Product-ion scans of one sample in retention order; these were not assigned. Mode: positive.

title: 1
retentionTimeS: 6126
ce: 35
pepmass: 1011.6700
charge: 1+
peak_mz: [584.4792, 654.6637, 671.8404, 672.4723, 673.4210, 674.5894, 852.5630, 879.8672, 880.6163, 894.7776, 896.7201, 911.5154, 992.7156, 993.6466]
intensity: [208, 264, 250, 634, 999, 663, 208, 201, 211, 174, 215, 204, 404, 953]

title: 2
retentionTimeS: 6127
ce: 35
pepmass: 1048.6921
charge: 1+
peak_mz: [608.5223, 685.4342, 707.4918, 711.5229, 802.3979, 817.6140, 818.5720, 889.2527, 917.4906, 935.5154, 949.5894, 976.8240, 1020.7786, 1030.6411]
intensity: [330, 999, 230, 285, 161, 330, 676, 265, 191, 347, 208, 156, 171, 868]

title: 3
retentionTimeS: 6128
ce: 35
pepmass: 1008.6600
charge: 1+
peak_mz: [441.3229, 469.2201, 568.3927, 582.2412, 653.4254, 671.4180, 681.3870, 778.3171, 780.5381, 849.4432, 877.4496, 909.5416, 972.5854, 990.5874]
intensity: [110, 70, 64, 115, 134, 999, 192, 60, 103, 142, 168, 203, 61, 612]

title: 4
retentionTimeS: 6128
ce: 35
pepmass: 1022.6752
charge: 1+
peak_mz: [441.3190, 554.3792, 564.3734, 582.2784, 667.5571, 671.4364, 681.4439, 685.4885, 778.4972, 794.5520, 863.4231, 891.5519, 909.6602, 1004.6211]
intensity: [101, 86, 64, 110, 86, 189, 129, 999, 95, 94, 138, 221, 182, 606]

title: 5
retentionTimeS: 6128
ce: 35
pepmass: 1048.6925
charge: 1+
peak_mz: [608.3763, 685.5029, 707.4799, 710.4958, 711.5640, 817.5718, 818.5164, 889.4437, 917.5267, 935.6046, 948.4387, 949.6201, 1020.6138, 1030.6777]
intensity: [182, 999, 123, 215, 119, 398, 250, 149, 277, 230, 115, 130, 158, 574]

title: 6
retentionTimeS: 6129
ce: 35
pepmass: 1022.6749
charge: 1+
peak_mz: [441.3621, 554.3875, 582.4360, 671.4343, 681.3304, 685.4567, 695.3653, 778.3706, 794.6212, 863.6218, 891.5310, 909.6246, 994.6765, 1004.6630]
intensity: [125, 86, 122, 297, 128, 999, 80, 68, 92, 98, 245, 204, 81, 797]

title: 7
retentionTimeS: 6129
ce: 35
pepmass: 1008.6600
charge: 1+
peak_mz: [441.3231, 469.1890, 554.3799, 582.3539, 653.4946, 663.3358, 671.4298, 681.4214, 778.3171, 780.5951, 849.3568, 877.4939, 909.4664, 990.5612]
intensity: [91, 62, 76, 107, 112, 64, 999, 137, 97, 73, 146, 163, 169, 629]

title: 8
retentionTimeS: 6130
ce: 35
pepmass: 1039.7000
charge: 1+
peak_mz: [583.4094, 679.2988, 698.3630, 699.6837, 700.5217, 701.4513, 702.6218, 880.4204, 907.5393, 908.5880, 925.5717, 926.4747, 1020.6526, 1021.5831]
intensity: [125, 119, 157, 127, 598, 999, 627, 127, 172, 274, 118, 277, 300, 948]

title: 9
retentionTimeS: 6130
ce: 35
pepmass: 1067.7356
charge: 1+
peak_mz: [473.3227, 586.3036, 596.3351, 614.1882, 703.4734, 717.4099, 727.4547, 824.4674, 840.5432, 909.4039, 919.4731, 937.4716, 955.6158, 1050.6375]
intensity: [97, 102, 118, 144, 205, 999, 154, 110, 179, 169, 94, 270, 266, 855]

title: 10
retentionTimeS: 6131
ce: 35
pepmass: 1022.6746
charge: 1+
peak_mz: [441.3088, 554.2975, 582.3383, 671.3975, 681.3682, 685.4376, 686.4613, 794.5739, 863.3964, 891.4382, 905.4806, 909.5378, 1004.5973, 1005.5826]
intensity: [134, 104, 242, 438, 134, 999, 167, 134, 134, 265, 108, 233, 670, 281]

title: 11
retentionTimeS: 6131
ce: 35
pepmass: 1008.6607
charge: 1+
peak_mz: [441.3308, 568.3369, 582.4249, 653.4697, 663.3665, 671.5482, 681.3593, 685.5659, 778.4326, 780.4297, 849.5255, 877.3976, 909.5532, 990.6833]
intensity: [125, 80, 160, 158, 78, 999, 213, 95, 111, 82, 213, 178, 186, 547]

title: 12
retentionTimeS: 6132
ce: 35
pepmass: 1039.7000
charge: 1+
peak_mz: [456.2229, 584.3947, 699.4381, 700.5336, 701.4785, 702.4445, 811.5323, 880.5775, 907.6797, 908.6221, 926.7500, 1011.5470, 1020.9031, 1021.6791]
intensity: [127, 153, 180, 542, 823, 610, 195, 198, 182, 340, 258, 160, 425, 999]

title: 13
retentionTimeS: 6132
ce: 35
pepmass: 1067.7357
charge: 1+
peak_mz: [586.2489, 596.3879, 610.0498, 691.1675, 703.4106, 709.3385, 717.5247, 727.4285, 824.1174, 840.5604, 909.3579, 937.5436, 955.5476, 1050.6755]
intensity: [139, 81, 86, 89, 505, 108, 999, 81, 81, 121, 174, 339, 214, 836]

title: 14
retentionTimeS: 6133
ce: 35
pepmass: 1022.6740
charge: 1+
peak_mz: [441.2951, 582.3229, 667.4905, 671.4885, 681.4150, 685.4495, 686.5504, 695.3682, 863.4336, 891.5101, 905.5887, 909.4045, 1004.6061, 1005.6354]
intensity: [121, 206, 126, 445, 114, 999, 161, 108, 185, 250, 101, 240, 689, 195]

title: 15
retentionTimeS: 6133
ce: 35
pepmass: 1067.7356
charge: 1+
peak_mz: [389.3094, 505.3937, 592.3328, 702.4025, 739.3399, 1048.6494, 1049.5432]
intensity: [541, 414, 618, 860, 999, 567, 540]

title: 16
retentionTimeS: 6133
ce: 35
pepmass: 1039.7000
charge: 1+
peak_mz: [687.5270, 699.6978, 700.5745, 701.5283, 702.5649, 810.7059, 811.5153, 907.9001, 908.6854, 925.2903, 926.3522, 1011.8488, 1020.7297, 1021.7595]
intensity: [286, 222, 458, 936, 499, 185, 163, 219, 285, 253, 372, 189, 307, 999]

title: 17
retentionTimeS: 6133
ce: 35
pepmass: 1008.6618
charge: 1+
peak_mz: [671.4440, 672.4930, 682.4543, 685.5708, 686.5471, 780.5955, 781.4391, 850.4379, 877.4556, 878.5706, 909.6808, 910.5942, 991.0242, 991.7461]
intensity: [999, 756, 222, 196, 243, 151, 182, 328, 183, 388, 181, 196, 454, 994]

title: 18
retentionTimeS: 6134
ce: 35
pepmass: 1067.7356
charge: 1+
peak_mz: [554.2334, 586.3687, 610.3247, 699.3208, 703.3652, 709.1978, 717.4397, 806.1631, 824.5532, 840.3989, 919.5310, 937.4681, 955.5353, 1050.5212]
intensity: [125, 108, 151, 158, 735, 90, 745, 115, 179, 127, 99, 544, 168, 999]

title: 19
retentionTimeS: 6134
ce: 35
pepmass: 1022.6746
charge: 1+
peak_mz: [441.2970, 554.3054, 582.3535, 667.4285, 671.4579, 681.3499, 685.4500, 686.3729, 695.3491, 863.4089, 891.5902, 909.5294, 1004.5723, 1005.6343]
intensity: [122, 120, 144, 111, 352, 106, 999, 98, 95, 129, 204, 195, 657, 124]

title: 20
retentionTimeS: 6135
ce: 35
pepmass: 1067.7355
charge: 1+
peak_mz: [499.4950, 612.5502, 626.5983, 640.2161, 687.5717, 701.5823, 708.6733, 725.5107, 726.3801, 743.6016, 839.6185, 920.0491, 1049.2820, 1049.9537]
intensity: [222, 203, 166, 209, 200, 175, 322, 581, 226, 188, 204, 181, 999, 412]

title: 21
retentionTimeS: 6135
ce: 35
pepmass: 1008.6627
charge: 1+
peak_mz: [441.2334, 568.3690, 654.3508, 671.4280, 672.5287, 682.5010, 685.5107, 686.4368, 781.6886, 877.4044, 878.4495, 896.7776, 990.4087, 991.5850]
intensity: [217, 202, 180, 712, 807, 178, 171, 315, 288, 221, 637, 187, 292, 999]

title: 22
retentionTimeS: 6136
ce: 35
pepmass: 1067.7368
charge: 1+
peak_mz: [511.3769, 569.6813, 702.5746, 725.3708, 726.5093, 739.7164, 740.5997, 821.5322, 839.1614, 845.5159, 954.6509, 996.8896, 1048.6008, 1049.5699]
intensity: [259, 211, 166, 252, 357, 225, 184, 258, 334, 227, 407, 411, 276, 999]

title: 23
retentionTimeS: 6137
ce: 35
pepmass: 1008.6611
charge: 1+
peak_mz: [342.0531, 422.9274, 540.7336, 582.5631, 610.0007, 654.3510, 671.2909, 672.4629, 685.7654, 686.5638, 806.7468, 910.3948, 949.8534, 991.5142]
intensity: [205, 164, 260, 282, 195, 251, 200, 493, 271, 173, 153, 174, 241, 999]

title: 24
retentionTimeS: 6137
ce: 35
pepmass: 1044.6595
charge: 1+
peak_mz: [391.4348, 463.3205, 594.4918, 693.5330, 707.5000, 728.6054, 742.6387, 800.5669, 814.5957, 818.6771, 931.6486, 972.7314, 1016.7537, 1026.7335]
intensity: [76, 310, 211, 234, 796, 148, 74, 999, 447, 86, 675, 346, 184, 229]

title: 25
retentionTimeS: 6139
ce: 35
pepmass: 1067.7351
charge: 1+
peak_mz: [438.4032, 479.4117, 629.5269, 685.4661, 703.4255, 704.3900, 826.3325, 841.3945, 883.7023, 910.5635, 920.6019, 938.6188, 1051.1299, 1051.7573]
intensity: [161, 160, 121, 173, 448, 610, 136, 116, 178, 209, 175, 338, 277, 999]

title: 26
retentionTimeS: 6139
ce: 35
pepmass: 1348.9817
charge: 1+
peak_mz: [554.4307, 682.3873, 685.4457, 790.6077, 795.3142, 890.5905, 908.4541, 989.5570, 997.6523, 1018.6088, 1104.6389, 1217.7527, 1320.8237, 1330.7987]
intensity: [74, 74, 152, 73, 104, 75, 129, 67, 328, 169, 69, 150, 72, 999]

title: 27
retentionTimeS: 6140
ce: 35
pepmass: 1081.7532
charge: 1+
peak_mz: [379.1050, 704.3452, 712.5627, 730.7119, 739.2224, 744.2478, 806.7191, 810.5885, 1022.6544, 1023.8784, 1044.9141, 1052.8743, 1062.7555, 1063.6891]
intensity: [57, 82, 59, 130, 78, 89, 89, 63, 125, 199, 75, 88, 83, 999]

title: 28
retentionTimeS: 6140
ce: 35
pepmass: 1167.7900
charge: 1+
peak_mz: [658.4366, 897.0682, 1054.6338]
intensity: [158, 181, 999]

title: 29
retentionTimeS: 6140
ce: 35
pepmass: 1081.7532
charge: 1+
peak_mz: [566.4182, 621.6089, 712.5057, 731.6442, 740.3480, 766.6527, 829.8749, 839.7704, 934.7318, 944.2954, 1046.6592, 1063.7444, 1064.6969, 1066.2424]
intensity: [101, 123, 238, 80, 275, 66, 68, 121, 228, 166, 333, 166, 999, 93]

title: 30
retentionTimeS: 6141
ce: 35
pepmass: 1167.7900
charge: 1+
peak_mz: [419.4566, 435.0658, 737.0099, 920.7551, 965.2532, 1019.4719, 1143.9988, 1150.8555]
intensity: [330, 491, 916, 813, 401, 835, 753, 999]

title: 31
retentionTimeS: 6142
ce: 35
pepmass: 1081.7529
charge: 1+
peak_mz: [291.3505, 497.0989, 552.2384, 640.4874, 668.6841, 739.7791, 742.7227, 833.1155, 932.3951, 1022.6696, 1023.5007, 1046.1299, 1063.0294, 1063.7844]
intensity: [183, 172, 237, 139, 210, 181, 170, 188, 197, 868, 178, 243, 386, 999]

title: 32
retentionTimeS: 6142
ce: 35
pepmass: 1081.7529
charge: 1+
peak_mz: [329.0077, 389.1780, 480.6758, 741.1659, 754.8113, 786.4956, 838.8644, 910.3434, 922.5846, 969.7668, 985.0188, 1039.0509, 1047.9897, 1064.6184]
intensity: [101, 184, 46, 76, 170, 56, 97, 39, 119, 144, 169, 87, 129, 999]

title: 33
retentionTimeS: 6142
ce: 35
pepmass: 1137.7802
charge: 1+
peak_mz: [455.0163, 456.1725, 469.3441, 470.2923, 479.3141, 568.5306, 610.0805, 611.6301, 753.4058, 798.5511, 799.7726, 987.8390, 1023.3995, 1119.5254]
intensity: [342, 299, 229, 229, 484, 232, 737, 579, 483, 237, 289, 263, 286, 999]

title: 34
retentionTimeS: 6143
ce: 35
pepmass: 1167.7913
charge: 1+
peak_mz: [470.0670, 1150.1145, 1150.7563, 1160.7583]
intensity: [400, 999, 633, 579]

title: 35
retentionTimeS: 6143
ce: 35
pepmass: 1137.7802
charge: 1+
peak_mz: [343.3040, 366.2051, 454.1662, 592.3551, 610.2204, 611.0625, 724.0575, 754.5824, 770.3552, 1119.5725]
intensity: [712, 144, 279, 999, 624, 144, 106, 476, 521, 426]

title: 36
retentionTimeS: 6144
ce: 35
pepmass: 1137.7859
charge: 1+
peak_mz: [414.4917, 497.2852, 566.2043, 592.6570, 610.2683, 681.3457, 703.4483, 757.6396, 793.3154, 936.8887, 1037.6335, 1101.7032, 1118.6445, 1119.7822]
intensity: [240, 806, 253, 303, 412, 433, 399, 255, 252, 265, 254, 370, 999, 470]

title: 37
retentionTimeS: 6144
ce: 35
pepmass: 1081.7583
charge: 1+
peak_mz: [567.0166, 653.5442, 876.6276, 1018.8066, 1022.8158, 1062.6489, 1063.6523]
intensity: [365, 546, 291, 487, 999, 636, 547]

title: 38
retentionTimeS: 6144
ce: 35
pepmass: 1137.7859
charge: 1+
peak_mz: [363.8885, 384.1473, 497.3341, 723.4470, 724.6342, 739.3914, 820.7826, 860.3477, 951.6598, 985.7286, 1007.4227, 1101.8267, 1119.5640, 1120.6348]
intensity: [344, 414, 999, 846, 253, 338, 688, 271, 232, 218, 966, 333, 437, 316]

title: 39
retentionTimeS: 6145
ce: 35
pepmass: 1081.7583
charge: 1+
peak_mz: [648.0842, 740.4677, 834.4744, 838.0847, 985.0549, 1023.7704, 1063.5309, 1064.5828]
intensity: [67, 82, 162, 208, 168, 74, 120, 999]

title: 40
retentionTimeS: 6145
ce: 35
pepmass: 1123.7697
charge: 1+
peak_mz: [345.8824, 560.6339, 647.7030, 1106.3490]
intensity: [868, 374, 999, 685]

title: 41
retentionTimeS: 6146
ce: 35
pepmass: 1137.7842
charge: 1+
peak_mz: [505.3841, 551.5514, 681.7114, 938.5210, 1008.3624]
intensity: [586, 621, 999, 408, 371]

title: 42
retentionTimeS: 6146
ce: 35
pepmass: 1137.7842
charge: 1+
peak_mz: [674.0188, 706.0624, 902.6565, 933.2576, 1077.7258]
intensity: [999, 615, 857, 665, 334]

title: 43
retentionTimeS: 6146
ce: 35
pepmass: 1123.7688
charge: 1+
peak_mz: [398.7497, 497.1036, 591.3324, 657.4969, 697.3616, 730.8663, 1105.4083]
intensity: [438, 452, 959, 679, 999, 333, 538]

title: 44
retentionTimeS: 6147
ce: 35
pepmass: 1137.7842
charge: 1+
peak_mz: [1033.4370, 1111.9908]
intensity: [547, 999]

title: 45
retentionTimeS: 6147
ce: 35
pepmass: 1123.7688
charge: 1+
peak_mz: [330.6470, 533.3630, 913.1572]
intensity: [999, 454, 663]

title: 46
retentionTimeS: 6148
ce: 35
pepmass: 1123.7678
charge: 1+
peak_mz: [647.1060]
intensity: [999]

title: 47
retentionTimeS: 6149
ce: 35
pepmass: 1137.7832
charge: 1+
peak_mz: [538.5879, 581.4302, 700.4767, 782.5964, 812.5078, 911.5709, 953.3885, 993.1699, 1027.0093, 1121.6511]
intensity: [225, 999, 158, 177, 504, 253, 177, 516, 227, 408]

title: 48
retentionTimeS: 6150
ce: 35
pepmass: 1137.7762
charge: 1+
peak_mz: [497.1794, 1068.3020]
intensity: [586, 999]

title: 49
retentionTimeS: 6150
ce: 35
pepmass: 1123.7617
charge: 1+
peak_mz: [611.3496, 846.3284, 1026.8572, 1105.9771]
intensity: [237, 999, 878, 373]

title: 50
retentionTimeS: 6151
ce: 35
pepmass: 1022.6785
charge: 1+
peak_mz: [469.2593, 536.4097, 564.3062, 582.4594, 667.6029, 681.2595, 685.5618, 778.7148, 794.6190, 863.4973, 891.4777, 909.4910, 1004.2281, 1004.8362]
intensity: [179, 114, 149, 228, 211, 130, 999, 151, 180, 272, 239, 307, 252, 447]

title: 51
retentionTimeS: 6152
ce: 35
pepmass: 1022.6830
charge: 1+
peak_mz: [461.5076, 469.1711, 564.1805, 582.3949, 663.5999, 671.5928, 679.6508, 685.5270, 695.3307, 794.6594, 796.3365, 891.3685, 909.4031, 1004.7188]
intensity: [264, 213, 270, 430, 150, 138, 197, 910, 311, 353, 333, 406, 248, 999]

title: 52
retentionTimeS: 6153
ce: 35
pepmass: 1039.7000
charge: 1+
peak_mz: [597.3879, 685.4650, 686.4602, 687.4933, 688.5114, 810.5205, 879.4750, 880.2935, 907.4486, 908.4054, 925.6318, 926.6178, 1020.8352, 1021.7236]
intensity: [130, 266, 636, 944, 493, 150, 163, 138, 145, 333, 168, 206, 453, 999]

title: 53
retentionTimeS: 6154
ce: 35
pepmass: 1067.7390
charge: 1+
peak_mz: [657.0018, 703.6620, 705.8583, 810.2654, 851.5115, 937.5084, 1050.8674]
intensity: [284, 999, 317, 308, 355, 413, 529]

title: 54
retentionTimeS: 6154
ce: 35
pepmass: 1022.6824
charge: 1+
peak_mz: [338.3000, 441.2786, 582.3422, 645.5098, 681.1874, 685.5316, 778.3015, 792.5826, 794.4688, 845.2642, 873.8846, 891.6724, 907.5591, 1004.4895]
intensity: [168, 215, 367, 161, 369, 999, 308, 168, 326, 206, 177, 171, 170, 482]

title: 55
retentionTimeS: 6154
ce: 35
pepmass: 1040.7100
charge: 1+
peak_mz: [512.4355, 562.2780, 670.9710, 686.7764, 687.7976, 688.4998, 689.5922, 811.9005, 908.7158, 909.4961, 925.5603, 926.6506, 927.4196, 1022.6383]
intensity: [133, 153, 127, 387, 617, 917, 354, 136, 159, 359, 190, 165, 204, 999]

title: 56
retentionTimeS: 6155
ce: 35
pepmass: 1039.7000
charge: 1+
peak_mz: [597.3459, 598.4839, 685.5642, 686.4704, 687.4660, 688.5582, 879.5792, 907.5973, 908.5475, 924.5006, 925.5162, 926.4358, 1020.6868, 1021.5812]
intensity: [199, 207, 325, 656, 999, 386, 186, 300, 198, 131, 349, 139, 735, 515]

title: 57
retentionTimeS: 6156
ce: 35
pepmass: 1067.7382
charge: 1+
peak_mz: [320.3223, 572.3730, 673.4179, 703.5253, 906.4073, 955.2871]
intensity: [122, 622, 227, 338, 999, 382]

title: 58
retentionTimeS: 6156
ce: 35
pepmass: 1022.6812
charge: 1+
peak_mz: [396.3682, 442.3966, 583.3469, 672.0627, 681.3143, 682.3608, 685.4376, 686.4745, 864.4454, 891.4816, 892.5919, 910.5652, 1005.1960, 1005.8042]
intensity: [200, 282, 346, 204, 229, 377, 703, 801, 312, 340, 454, 455, 309, 999]

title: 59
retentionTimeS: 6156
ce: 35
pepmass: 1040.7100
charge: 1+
peak_mz: [579.0244, 581.2583, 670.4357, 681.4260, 686.3400, 687.4692, 688.3882, 689.5468, 697.4227, 794.6670, 810.6472, 927.5287, 1022.0358, 1022.6814]
intensity: [131, 97, 128, 120, 169, 907, 999, 573, 99, 182, 135, 114, 307, 448]

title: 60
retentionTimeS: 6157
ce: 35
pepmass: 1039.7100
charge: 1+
peak_mz: [598.3463, 678.3995, 685.5334, 686.5254, 687.4851, 688.5278, 794.4437, 880.3215, 907.4114, 908.3584, 925.9521, 926.6095, 1020.8677, 1021.6760]
intensity: [114, 113, 209, 543, 909, 455, 104, 151, 112, 205, 225, 234, 278, 999]

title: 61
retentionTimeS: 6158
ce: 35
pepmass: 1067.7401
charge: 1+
peak_mz: [345.4095, 671.9742, 741.1542, 1031.9315]
intensity: [999, 394, 526, 585]

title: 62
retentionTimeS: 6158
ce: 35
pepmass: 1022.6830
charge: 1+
peak_mz: [441.1933, 582.3342, 583.2954, 668.5787, 682.4868, 685.4155, 686.4940, 779.4852, 795.4564, 864.3605, 891.9592, 892.6433, 910.6974, 1005.7014]
intensity: [196, 761, 259, 311, 240, 846, 999, 175, 159, 184, 174, 276, 397, 991]

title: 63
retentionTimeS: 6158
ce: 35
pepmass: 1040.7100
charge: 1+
peak_mz: [441.4833, 512.2271, 679.6195, 687.5721, 688.5833, 689.5885, 696.3278, 783.6187, 812.4205, 908.8433, 926.2610, 927.5215, 1021.9943, 1022.7668]
intensity: [226, 234, 414, 852, 230, 999, 240, 253, 862, 481, 432, 309, 543, 948]

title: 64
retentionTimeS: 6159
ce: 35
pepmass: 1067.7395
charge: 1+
peak_mz: [420.2290, 1034.0068]
intensity: [999, 433]

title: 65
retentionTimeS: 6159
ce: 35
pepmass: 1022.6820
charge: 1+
peak_mz: [441.2444, 582.3731, 667.5088, 681.9271, 685.4446, 686.4667, 779.2106, 795.0872, 892.2323, 892.8483, 909.8030, 910.7693, 1004.8091, 1005.6782]
intensity: [216, 307, 210, 253, 999, 948, 181, 224, 247, 241, 169, 284, 222, 825]

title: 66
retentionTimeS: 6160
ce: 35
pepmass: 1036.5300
peak_mz: [441.3453, 483.1847, 554.3351, 578.2617, 596.3250, 667.5731, 685.4264, 695.4404, 792.4973, 808.4596, 877.4336, 905.4781, 923.5608, 1018.5530]
intensity: [128, 81, 106, 89, 169, 112, 999, 123, 72, 118, 155, 235, 180, 564]

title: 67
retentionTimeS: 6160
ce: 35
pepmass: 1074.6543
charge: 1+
peak_mz: [479.2991, 723.5367, 724.5054, 758.5931, 830.5406, 831.5438, 961.5199, 962.6772, 1002.6249, 1003.6914, 1046.7634, 1047.7053, 1056.7684, 1057.8159]
intensity: [155, 626, 252, 133, 999, 581, 251, 268, 172, 135, 142, 145, 90, 89]

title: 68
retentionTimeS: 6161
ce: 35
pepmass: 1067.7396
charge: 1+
peak_mz: [361.1739]
intensity: [999]

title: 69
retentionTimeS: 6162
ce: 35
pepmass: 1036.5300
peak_mz: [441.3124, 483.2041, 554.3071, 596.3462, 667.5078, 677.5414, 685.4328, 695.3699, 792.4385, 808.4940, 877.4268, 905.4702, 923.5750, 1018.5781]
intensity: [97, 88, 95, 227, 110, 76, 999, 156, 76, 163, 177, 296, 232, 583]

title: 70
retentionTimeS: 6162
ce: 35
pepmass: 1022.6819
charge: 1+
peak_mz: [453.1757, 470.3137, 568.9569, 668.5463, 673.5598, 682.1495, 683.6880, 685.5447, 686.5729, 820.1531, 865.5142, 893.5260, 996.9969, 1005.6549]
intensity: [378, 999, 334, 329, 248, 326, 330, 531, 900, 425, 392, 286, 384, 490]

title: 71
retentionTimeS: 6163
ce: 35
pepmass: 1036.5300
peak_mz: [441.3917, 483.2505, 554.4048, 578.3032, 596.4263, 667.4781, 685.4570, 695.3724, 792.4641, 808.4543, 877.4684, 905.4723, 923.5726, 1018.5439]
intensity: [99, 65, 75, 56, 204, 113, 999, 104, 62, 118, 132, 249, 229, 519]

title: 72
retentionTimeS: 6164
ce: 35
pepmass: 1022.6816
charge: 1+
peak_mz: [415.3477, 583.6473, 651.7028, 683.5284, 685.4321, 686.4606, 687.6638, 796.6458, 830.8489, 890.6212, 892.0729, 893.6749, 907.4631, 1006.6011]
intensity: [270, 632, 218, 357, 231, 476, 485, 171, 296, 284, 231, 248, 257, 999]

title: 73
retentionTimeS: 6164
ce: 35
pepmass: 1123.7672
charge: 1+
peak_mz: [519.4902]
intensity: [999]

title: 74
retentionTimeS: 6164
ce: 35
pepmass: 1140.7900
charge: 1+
peak_mz: [357.3016, 613.1765, 691.9974, 771.1677, 778.7814]
intensity: [502, 577, 999, 431, 395]

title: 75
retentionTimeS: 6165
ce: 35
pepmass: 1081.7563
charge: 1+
peak_mz: [532.4058, 730.0273, 836.4137, 969.0800, 1023.9126, 1045.9119, 1063.1798, 1064.0804]
intensity: [272, 451, 766, 355, 229, 87, 135, 999]

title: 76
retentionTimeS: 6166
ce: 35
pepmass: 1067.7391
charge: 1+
peak_mz: [380.4111, 554.3848, 757.7230, 1051.5266]
intensity: [999, 959, 692, 707]

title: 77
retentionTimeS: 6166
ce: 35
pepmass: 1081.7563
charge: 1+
peak_mz: [289.7978, 590.7546, 727.3982, 842.9604, 928.9093, 1047.3154]
intensity: [960, 517, 425, 460, 722, 999]

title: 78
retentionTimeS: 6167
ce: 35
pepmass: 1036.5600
peak_mz: [441.3472, 554.4120, 578.3402, 596.2942, 667.5144, 677.4373, 685.4448, 695.4001, 792.3885, 808.5717, 877.4473, 905.4983, 923.5800, 1018.6851]
intensity: [97, 101, 92, 223, 151, 92, 999, 145, 96, 150, 179, 256, 206, 645]

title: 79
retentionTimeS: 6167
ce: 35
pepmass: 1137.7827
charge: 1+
peak_mz: [680.4619, 774.4476, 833.9854]
intensity: [999, 493, 388]

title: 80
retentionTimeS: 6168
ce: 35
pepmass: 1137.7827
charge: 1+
peak_mz: [372.2102, 770.5695, 990.5736, 1006.5980, 1120.5905]
intensity: [202, 253, 466, 187, 999]

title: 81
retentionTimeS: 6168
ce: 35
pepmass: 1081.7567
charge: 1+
peak_mz: [513.4829, 534.6495, 675.7324, 729.5084, 730.4854, 739.7258, 837.7848, 934.9391, 984.0562, 1023.5587, 1045.5612, 1063.7787, 1064.6559]
intensity: [44, 63, 102, 186, 48, 393, 305, 68, 233, 272, 163, 999, 206]

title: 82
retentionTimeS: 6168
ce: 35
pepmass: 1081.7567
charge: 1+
peak_mz: [373.4243, 475.4341, 531.7346, 685.5578, 730.4041, 739.7008, 837.0955, 869.6281, 890.9651, 923.4379, 951.7050, 1046.8674, 1064.7533, 1079.1985]
intensity: [604, 999, 200, 317, 309, 738, 166, 598, 281, 144, 304, 351, 936, 166]

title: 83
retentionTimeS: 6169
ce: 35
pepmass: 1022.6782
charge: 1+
peak_mz: [424.1427, 459.8188, 508.3258, 672.4565, 673.5670, 683.3092, 686.2539, 687.5449, 762.2433, 780.6245, 978.5610, 988.7095, 1005.5555, 1006.7825]
intensity: [199, 231, 227, 684, 177, 473, 576, 195, 198, 174, 383, 227, 505, 999]

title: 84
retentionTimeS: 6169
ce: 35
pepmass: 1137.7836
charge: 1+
peak_mz: [378.1959, 736.0958, 795.9458]
intensity: [175, 999, 832]

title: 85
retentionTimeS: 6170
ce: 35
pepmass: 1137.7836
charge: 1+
peak_mz: [755.7672, 800.5542, 1052.6433]
intensity: [999, 698, 533]

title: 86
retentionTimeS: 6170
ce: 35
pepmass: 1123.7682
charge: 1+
peak_mz: [526.4285, 973.2830]
intensity: [999, 220]

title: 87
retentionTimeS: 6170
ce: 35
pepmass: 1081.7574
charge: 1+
peak_mz: [556.0215, 594.2312, 685.5472, 692.2839, 712.6215, 729.6260, 738.4564, 816.3870, 837.2672, 947.2745, 1022.7177, 1023.7540, 1063.0521, 1063.7926]
intensity: [81, 122, 48, 59, 65, 110, 204, 60, 56, 33, 121, 807, 364, 999]

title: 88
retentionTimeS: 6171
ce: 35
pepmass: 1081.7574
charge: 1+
peak_mz: [367.8865, 501.3735, 648.4523, 731.7169, 1064.8966]
intensity: [353, 807, 611, 999, 279]

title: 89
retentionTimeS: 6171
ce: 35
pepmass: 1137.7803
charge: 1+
peak_mz: [507.9016, 757.5575, 893.4783, 1045.2126]
intensity: [629, 369, 999, 788]

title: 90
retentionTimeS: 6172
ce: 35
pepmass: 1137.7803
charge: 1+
peak_mz: [405.1072, 493.1000, 569.3528, 583.6038, 611.0938, 912.6641, 999.9277, 1017.1072, 1119.7562, 1120.6648]
intensity: [721, 220, 661, 354, 310, 999, 310, 283, 455, 545]

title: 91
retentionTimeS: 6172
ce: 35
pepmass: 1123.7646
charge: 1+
peak_mz: [671.6180, 750.9329, 878.0344, 993.9497]
intensity: [811, 999, 414, 371]

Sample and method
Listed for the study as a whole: food metagenome, blank sample
Acquired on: LTQ-FT (Thermo Fisher Scientific)
Sample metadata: food: Natto; organism: food metagenome
Project: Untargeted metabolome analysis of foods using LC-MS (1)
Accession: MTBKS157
